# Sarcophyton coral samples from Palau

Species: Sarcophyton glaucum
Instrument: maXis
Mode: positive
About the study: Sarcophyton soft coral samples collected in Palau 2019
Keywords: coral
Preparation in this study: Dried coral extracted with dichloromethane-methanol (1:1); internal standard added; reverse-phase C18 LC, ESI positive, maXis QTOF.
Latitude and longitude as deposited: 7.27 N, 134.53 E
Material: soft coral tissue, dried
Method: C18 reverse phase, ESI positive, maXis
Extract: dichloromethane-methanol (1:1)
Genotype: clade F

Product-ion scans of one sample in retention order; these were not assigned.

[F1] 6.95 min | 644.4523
x = [644.4527,104.0757,132.0745,502.4953,520.5066,264.2531,105.0794,518.4883,500.4785,280.2480,503.4988,521.5098,641.4253,339.1837,262.2364,641.5531,133.0773,86.0624,519.4926]
I = [100,38,13,5,4,4,2,2,2,2,2,1,1,1,1,1,1,1,1]

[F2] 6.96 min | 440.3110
x = [440.3101,376.3089,152.0431,360.3151,377.3132,425.2874,166.0598,125.0164,194.0939,124.0082,236.1439,362.2952,361.3187,222.1269,153.0492,264.1786,306.2289,421.2645,163.0723,130.0012,176.0814,426.2916,363.2951,237.1488,180.0797,149.0564,378.3183,93.9935]
I = [100,17,12,6,4,3,3,2,2,2,2,2,2,2,2,1,1,1,1,1,1,1,1,1,1,1,1,1]

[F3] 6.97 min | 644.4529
x = [644.4525,104.0758,132.0742,520.5039,502.4937,264.2535,500.4763,518.4894,105.0785,280.2491,503.4983,262.2362,521.5068,641.4189,133.0760,641.5558,642.4216,86.0624,325.2030,501.4840,339.1815,519.4941,265.2563]
I = [100,39,15,5,5,4,3,3,2,2,2,2,2,2,2,1,1,1,1,1,1,1,1]

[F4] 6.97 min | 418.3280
x = [354.3267,336.3148,355.3301,108.0174,337.3187,90.0040,331.2070,126.0630,356.3345,399.2799,416.2423]
I = [100,42,23,16,12,4,4,2,2,2,2]

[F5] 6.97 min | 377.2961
x = [377.2962,321.2306,123.0515,179.1208,322.2329,359.2845,109.0342,95.0526,137.0694,124.0554,135.0531,135.0896,133.0741,303.2222,121.0721,119.0553,161.1080,107.0557,335.2498,147.0910,111.0505,317.2705,123.0883,180.1229,261.2065,93.0375,109.0706,360.2852]
I = [100,69,69,30,12,10,8,7,6,6,6,5,5,5,5,4,4,4,4,3,3,3,3,3,3,2,2,2]

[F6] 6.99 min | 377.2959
x = [377.2958,123.0516,321.2306,179.1208,135.0530,322.2352,137.0690,124.0551,109.0339,359.2851,303.2199,95.0531,135.0893,119.0568,121.0718,109.0707,93.0373,133.0736,261.2063,335.2492,180.1242,107.0554,147.0910,317.2733,149.0694,123.0890,161.1065,331.2896]
I = [100,89,75,36,11,10,8,7,6,6,6,6,6,5,5,5,4,4,4,4,3,3,3,3,3,3,2,2]

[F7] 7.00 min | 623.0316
x = [623.0319,540.0034,477.9845,558.0142,475.9879,455.9817,393.9614,415.9651,331.9421,413.9686,541.0054,351.9502,289.9290,457.9802,290.9161]
I = [100,81,26,24,15,15,15,9,8,8,8,6,5,5,4]

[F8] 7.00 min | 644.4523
x = [644.4523,502.4948,520.5045,104.0757,264.2529,500.4790,518.4900,641.4167,280.2488,503.4980,262.2381,339.1810,521.5082,132.0737,642.4237,327.2171,501.4824,325.2016,522.5195,341.1979,519.4906,641.5605,343.2167,627.5227,340.1830,263.2398,256.2490,93.0361]
I = [100,49,43,38,34,22,22,18,18,14,14,13,13,11,11,9,9,7,7,7,6,5,5,5,4,4,4,3]

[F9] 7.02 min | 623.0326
x = [623.0325,540.0041,477.9847,558.0149,475.9904,393.9622,455.9810,415.9648,413.9697,541.0063,331.9428,351.9511,353.9458]
I = [100,73,28,25,16,15,12,11,10,9,6,5,4]

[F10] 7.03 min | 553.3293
x = [211.1293,553.3289,319.1938,196.1035,263.1277,157.0766,121.0716,299.1819,121.0362,171.0934,183.0933,197.0741,173.1111,225.1458,237.1450,181.0988,133.0728,169.0770,212.1358,119.0566,245.1168,221.1127,185.1097,181.0808,193.0811,211.0914,149.0346,197.1111]
I = [100,74,71,59,45,43,41,35,32,31,24,24,24,22,22,22,21,21,20,20,20,20,20,19,19,19,18,18]

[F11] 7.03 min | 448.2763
x = [448.2768,202.0644,287.1853,156.0521,184.0533,311.1733,136.9041,133.0722,104.0746,130.9726,154.9163,397.2434,134.0687,93.0378,147.0622,432.3192,144.0670,329.1868,157.0547,405.2340,135.0910,341.1679,193.1033,165.1044,431.3052,445.2355]
I = [100,23,23,13,12,11,10,10,8,8,8,8,7,7,6,6,6,6,6,5,5,5,5,5,5,5]

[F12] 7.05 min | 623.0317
x = [623.0320,540.0035,477.9847,558.0154,393.9622,475.9900,455.9818,541.0079,415.9648,413.9697,331.9427,351.9503,289.9301,457.9797,373.9547]
I = [100,80,29,28,21,18,17,11,11,10,8,6,5,5,4]

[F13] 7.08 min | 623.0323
x = [623.0317,540.0035,477.9844,558.0150,393.9627,475.9892,455.9814,413.9704,415.9644,541.0085,331.9421,351.9493,333.9395,457.9818,289.9294,353.9448,395.9590,269.9233]
I = [100,88,32,26,18,17,15,12,11,10,10,7,5,5,5,5,4,4]

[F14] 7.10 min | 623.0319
x = [623.0316,540.0039,477.9851,558.0138,455.9840,475.9893,393.9623,541.0065,413.9690,415.9646,331.9429,457.9802,351.9487,367.1859,289.9284,353.9437]
I = [100,74,27,24,16,16,13,10,9,9,6,5,5,5,4,3]

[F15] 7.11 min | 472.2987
x = [472.2987,412.2752,413.2780,375.2408,414.2816,315.2177]
I = [100,66,20,3,2,2]

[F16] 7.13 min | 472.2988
x = [472.2977,412.2756,413.2772,315.2177,96.9958,375.2449,414.2817,369.3448,145.0238,85.0683,316.2230,469.3281]
I = [100,65,18,6,4,4,2,2,2,1,1,1]

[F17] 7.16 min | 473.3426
x = [96.9962,145.0226,85.0673,103.0080,412.2762,68.9964,71.0487,471.3304,159.0927,195.1505,139.0815,83.0133,98.0011,97.0696,86.0710,157.0244,413.2845,327.2814,113.1032,141.1339,147.0507,75.0065,181.0775,341.2938,107.0528,109.0724,408.3182,299.2187]
I = [100,45,42,39,32,30,22,19,14,11,10,9,8,8,8,8,8,8,7,7,6,6,6,6,6,6,6,5]

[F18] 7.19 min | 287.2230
x = [107.0552,119.0559,105.0390,133.0736,159.0921,121.0722,145.0748,93.0369,135.0899,161.1081,147.0904,123.0880,149.1064,95.0531,81.0353,109.0703,131.0578,269.2104,121.0353,157.0771,173.1092,213.1437,171.0935,187.1264,201.1431,143.0592,175.1248,137.1057]
I = [100,85,83,82,82,80,76,72,63,61,61,60,53,49,46,43,43,42,41,40,40,38,37,36,35,34,28,28]

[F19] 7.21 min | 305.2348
x = [133.0736,121.0724,147.0910,107.0548,119.0566,93.0372,105.0389,135.0895,131.0580,161.1077,95.0529,145.0747,81.0350,91.0211,221.1360,79.0193,161.0724,171.0934,143.0589,157.0771,109.0697,149.1063,149.0707,117.0410,305.2335,175.1250,207.1178,185.1101]
I = [100,99,93,90,87,86,76,71,62,55,51,48,45,44,43,41,41,36,35,32,29,29,28,28,28,27,27,26]

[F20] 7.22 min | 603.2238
x = [603.2231,527.2045,499.2082,498.1995,500.2148,528.2063,529.2133,501.2207,544.2058,543.2021,526.1968,545.2124,287.2234,484.1958,483.2094,520.2111,530.2058,488.2189,502.2286,472.2183,471.2119,482.2043,531.2053,269.2078,548.2084,516.2151,497.1953,525.1907]
I = [100,83,76,62,43,38,23,20,13,12,12,9,9,8,8,8,6,6,6,6,6,5,5,5,5,5,4,4]

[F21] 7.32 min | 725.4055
x = [367.1787,381.1948,725.4052,368.1835,382.1985,321.1712,665.3789,383.2044,361.2652,666.3850,184.0524,369.1855,723.4849,397.1933,203.1580]
I = [100,81,48,20,19,12,8,5,4,4,4,3,3,2,2]

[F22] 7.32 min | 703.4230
x = [701.4363,179.0836,625.3886,700.4243,385.2286,626.3898,389.2030,607.3795,151.0869,203.1229,361.2127,390.1980,445.2709,163.0876,325.2035,407.2101,215.1269,383.2167,386.2336,343.2126,293.2687,641.4091,327.1843,339.1863,345.1966,608.3826,311.1924,135.0892]
I = [100,50,31,29,24,23,21,20,19,17,16,15,15,14,14,13,13,13,12,12,12,12,11,11,11,11,11,11]

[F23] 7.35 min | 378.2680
x = [378.2674,121.0358,179.1195,339.1824,121.0718,376.3083,131.0564,93.0366,357.1936,189.1411,123.0535,271.1888,107.0552,135.0894,203.0856,158.0658,250.1551,201.1098,177.0736,157.0746,196.0976,330.1747,122.0375,133.0738,123.0866,165.1051]
I = [100,55,8,8,6,6,5,5,5,5,5,4,4,4,4,4,4,4,3,3,3,3,3,3,3,3]

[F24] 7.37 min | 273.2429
x = [107.0549,161.1086,149.1066,121.0722,109.0709,119.0563,95.0528,147.0909,135.0898,133.0739,105.0392,163.1241,123.0880,175.1253,93.0366,81.0352,217.1760,189.1433,203.1588,91.0209,159.0921,273.2429,137.1063,177.1426,131.0580,191.1584,79.0193,162.1110]
I = [100,100,96,88,85,66,66,61,60,59,59,55,51,47,43,42,36,32,27,26,24,24,20,18,15,14,14,12]

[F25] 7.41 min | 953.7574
x = [345.3257,346.3294,93.0216,499.3570,75.0084,423.3421,327.3147,347.3328,133.0222,424.3449,141.1373]
I = [100,27,25,8,6,5,5,4,2,2,2]

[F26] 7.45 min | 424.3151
x = [424.3147,360.3123,136.0462,150.0635,361.3188,409.2933,220.1479,178.0976,109.0183,422.2984,206.1311,248.1816,276.2172,290.2353,148.0507,346.2967,221.1499,347.3024,157.0790,358.2914,145.0739,137.0508]
I = [100,15,7,4,4,3,3,2,2,2,2,1,1,1,1,1,1,1,1,1,1,1]

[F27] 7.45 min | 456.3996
x = [456.3994,84.9943,397.3223,144.0759,454.2896,398.3282,85.9978,295.2845,313.2981]
I = [100,67,17,8,5,4,3,2,1]

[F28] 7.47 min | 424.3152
x = [424.3149,360.3134,136.0464,422.2994,150.0636,361.3159,178.0974,220.1492,206.1323,358.2945,346.2938,409.2919,148.0473,248.1809,276.2148,325.1920,290.2307,137.0513,343.2026,410.2961,359.3010,95.0005,109.0198,145.0756,121.0714,221.1476,164.0776,154.0618]
I = [100,13,8,6,4,3,3,3,3,2,2,2,2,2,2,1,1,1,1,1,1,1,1,1,1,1,1,1]

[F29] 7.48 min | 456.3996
x = [456.3996,84.9945,397.3231,144.0756,85.9981,398.3260,295.2856,95.0522,145.0790]
I = [100,76,17,11,5,4,4,2,2]

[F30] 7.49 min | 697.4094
x = [697.4104,367.1785,353.1991,368.1804,354.2051,369.1906,695.3981,639.4025,637.3928]
I = [100,88,66,20,14,3,3,2,2]
